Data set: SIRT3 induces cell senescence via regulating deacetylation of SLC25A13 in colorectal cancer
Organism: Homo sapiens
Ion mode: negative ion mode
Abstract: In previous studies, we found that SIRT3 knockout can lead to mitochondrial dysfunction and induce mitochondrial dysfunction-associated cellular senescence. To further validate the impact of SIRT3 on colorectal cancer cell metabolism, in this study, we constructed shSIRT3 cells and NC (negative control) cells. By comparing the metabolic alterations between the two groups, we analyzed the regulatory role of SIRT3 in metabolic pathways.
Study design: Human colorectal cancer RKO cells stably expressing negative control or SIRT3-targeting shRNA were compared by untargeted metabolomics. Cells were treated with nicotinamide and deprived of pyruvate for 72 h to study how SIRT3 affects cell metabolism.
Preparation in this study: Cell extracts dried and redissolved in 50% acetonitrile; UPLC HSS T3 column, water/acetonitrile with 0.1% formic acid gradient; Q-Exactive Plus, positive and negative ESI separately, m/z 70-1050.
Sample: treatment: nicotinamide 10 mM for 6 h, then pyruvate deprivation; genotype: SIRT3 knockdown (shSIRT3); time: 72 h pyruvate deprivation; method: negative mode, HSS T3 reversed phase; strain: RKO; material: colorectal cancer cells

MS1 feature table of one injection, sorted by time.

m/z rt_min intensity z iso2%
196.0235 12.63 2.7e5 - -
183.9326 12.64 1.1e6 - -
409.3053 12.66 3.6e5 - -
167.0696 12.66 2.7e5 - -
749.5110 12.68 2.8e5 - -
399.1827 12.68 2.5e5 - -
407.1875 12.68 2.2e5 - -
136.0385 12.69 2.1e5 - -
134.0453 12.71 1.7e6 1 -
319.2263 12.74 1.7e6 1 -
205.9647 12.76 4.7e5 - -
563.3410 12.76 3.2e5 - -
321.2421 12.76 2.7e5 - -
316.2115 12.76 2.6e5 - -
750.5240 12.76 2.5e5 - -
134.0453 12.78 1.6e6 - -
295.2265 12.78 6.8e5 1 -
257.2109 12.79 1.1e6 - -
427.1989 12.79 7.8e5 - -
342.2631 12.79 7.2e5 1 -
453.2953 12.79 3.5e5 - -
381.1938 12.81 9.0e5 - -
390.2271 12.81 9.0e5 - -
317.2106 12.81 6.6e5 - -
372.2162 12.81 6.2e5 - -
333.2058 12.81 3.8e5 - -
315.1952 12.81 3.6e5 - -
115.9227 12.81 3.3e5 - -
131.0346 12.82 1.5e6 - -
374.2323 12.82 5.4e5 - -
218.0667 12.82 2.2e5 - -
237.0880 12.84 2.0e5 - -
271.2267 12.87 1.6e6 1 -
255.1954 12.89 6.2e5 - -
368.2791 12.91 5.2e5 - -
106.0353 12.91 1.9e5 - -
517.1846 12.92 1.0e6 1 -
283.2266 12.92 4.7e5 - -
106.0429 12.92 2.5e5 - -
91.0282 12.92 2.2e5 - -
104.0235 12.92 2.2e5 - -
134.0453 12.94 1.6e6 - -
377.1409 12.94 1.1e6 1 -
356.2791 12.94 4.4e5 - -
321.2420 12.94 2.1e5 - -
366.2269 12.96 4.3e5 - -
115.9145 12.96 2.7e5 - -
277.2160 12.97 8.9e5 1 -
350.2322 12.97 3.1e5 - -
348.2165 12.97 3.0e5 - -
425.1621 12.99 2.9e5 - -
297.2421 13.00 2.1e6 1 -
416.2425 13.00 1.5e6 1 -
398.2318 13.00 1.2e6 - -
370.2768 13.00 1.1e6 - -
400.2476 13.00 1.1e6 - -
343.2263 13.00 9.6e5 1 -
359.2212 13.00 7.9e5 - -
499.1744 13.00 6.4e5 - -
373.2368 13.00 5.7e5 - -
412.2474 13.00 4.0e5 - -
314.2146 13.00 3.9e5 - -
384.2530 13.00 3.6e5 - -
523.3465 13.00 2.9e5 - -
382.2374 13.00 2.4e5 - -
382.2946 13.04 2.2e5 - -
85.0024 13.05 1.4e6 - -
196.9703 13.07 1.9e5 - -
106.0355 13.09 1.9e5 - -
157.0502 13.10 1.1e6 - -
371.1515 13.10 5.9e5 - -
164.0447 13.10 3.1e5 - -
91.0282 13.10 2.6e5 - -
159.0292 13.10 2.3e5 - -
120.0548 13.12 1.0e6 - -
132.0548 13.12 9.2e5 - -
354.1489 13.12 6.7e5 - -
175.0608 13.12 3.7e5 - -
477.2563 13.12 3.3e5 - -
338.2687 13.12 3.2e5 - -
225.2211 13.12 2.8e5 - -
317.2319 13.12 2.6e5 - -
200.0559 13.12 2.4e5 - -
110.0228 13.12 2.1e5 - -
134.0579 13.12 1.9e5 - -
105.0439 13.12 1.9e5 - -
343.2476 13.15 2.7e5 - -
227.2002 13.15 2.2e5 - -
131.0346 13.17 2.1e6 - -
118.0391 13.17 1.1e6 - -
172.0611 13.17 1.0e6 - -
90.0079 13.17 8.7e5 - -
388.2480 13.17 6.9e5 - -
213.0878 13.17 6.7e5 - -
115.9140 13.17 4.3e5 - -
225.0879 13.17 4.0e5 - -
210.0767 13.17 3.6e5 - -
196.0611 13.17 3.2e5 - -
331.2265 13.17 3.0e5 - -
252.0990 13.17 2.7e5 - -
347.2223 13.17 2.5e5 - -
218.0667 13.17 2.4e5 - -
360.2529 13.18 1.6e6 - -
360.2165 13.18 1.3e6 - -
165.0175 13.18 1.2e6 - -
333.2058 13.18 1.2e6 - -
358.2373 13.18 8.8e5 - -
349.2369 13.18 8.2e5 - -
351.2161 13.18 6.8e5 - -
420.2379 13.18 6.7e5 - -
390.2269 13.18 6.4e5 - -
362.2323 13.18 6.4e5 - -
404.2425 13.18 6.0e5 - -
367.2109 13.18 5.8e5 - -
223.0961 13.18 5.4e5 - -
353.2317 13.18 5.0e5 - -
490.1644 13.18 4.3e5 - -
334.2375 13.18 4.0e5 - -
337.2370 13.18 4.0e5 - -
401.1619 13.18 3.6e5 - -
183.0650 13.18 3.5e5 - -
301.2158 13.18 2.8e5 - -
221.1168 13.18 2.7e5 - -
235.1327 13.18 2.3e5 - -
169.0500 13.18 2.1e5 - -
327.2891 13.18 2.0e5 - -
181.0853 13.18 1.9e5 - -
370.2768 13.20 1.5e6 1 -
585.3553 13.20 9.5e5 - -
431.3357 13.20 7.5e5 - -
102.9301 13.20 4.6e5 - -
480.2969 13.20 2.7e5 - -
251.1276 13.20 2.5e5 - -
356.2611 13.20 2.5e5 - -
601.3659 13.20 2.3e5 - -
99.0432 13.20 2.0e5 - -
144.9273 13.20 2.0e5 - -
301.0704 13.20 1.9e5 - -
285.2059 13.22 1.9e6 - -
312.2167 13.22 1.1e6 - -
231.9302 13.22 1.0e6 - -
283.1901 13.22 1.0e6 - -
353.1988 13.22 9.8e5 1 -
310.2011 13.22 9.8e5 - -
134.0341 13.22 9.5e5 - -
163.0607 13.22 9.3e5 - -
337.2040 13.22 8.3e5 1 -
133.9217 13.22 7.6e5 - -
284.2220 13.22 7.3e5 - -
365.2297 13.22 7.2e5 - -
199.0959 13.22 5.6e5 - -
267.1953 13.22 5.4e5 - -
381.2299 13.22 4.8e5 - -
108.0184 13.22 4.6e5 - -
750.5395 13.22 3.9e5 1 -
412.3050 13.22 3.7e5 - -
688.4890 13.22 3.3e5 - -
200.0923 13.22 3.3e5 - -
144.0549 13.22 3.2e5 - -
299.2579 13.22 3.0e5 - -
202.0714 13.22 2.9e5 - -
161.0815 13.22 2.7e5 - -
281.0655 13.22 2.6e5 - -
158.0453 13.22 2.6e5 - -
212.0925 13.22 2.6e5 - -
321.2090 13.22 2.5e5 - -
378.2743 13.22 2.5e5 - -
190.0718 13.22 2.2e5 - -
162.0654 13.22 2.1e5 - -
132.0184 13.22 2.1e5 - -
162.0291 13.22 1.9e5 - -
186.1118 13.22 1.9e5 - -
227.1035 13.22 1.9e5 - -
150.0654 13.22 1.8e5 - -
672.4943 13.22 1.8e5 - -
324.2166 13.23 1.9e6 - -
326.2322 13.23 1.9e6 - -
142.9271 13.23 1.8e6 - -
418.2582 13.23 1.5e6 - -
314.2146 13.23 1.5e6 1 -
582.5078 13.23 1.3e6 1 -
101.9318 13.23 1.3e6 - -
402.2633 13.23 1.1e6 - -
400.2473 13.23 8.6e5 - -
345.2419 13.23 6.6e5 - -
464.3125 13.23 6.1e5 1 -
98.9372 13.23 6.0e5 - -
370.2220 13.23 5.7e5 - -
764.5194 13.23 5.1e5 1 -
299.2214 13.23 4.9e5 - -
318.2535 13.23 4.2e5 - -
98.9471 13.23 4.1e5 - -
97.9294 13.23 3.5e5 - -
173.0451 13.23 3.5e5 - -
296.2217 13.23 3.3e5 - -
278.2113 13.23 3.3e5 - -
701.5296 13.23 3.0e5 - -
380.1643 13.23 3.0e5 - -
726.5407 13.23 2.7e5 - -
354.2273 13.23 2.6e5 - -
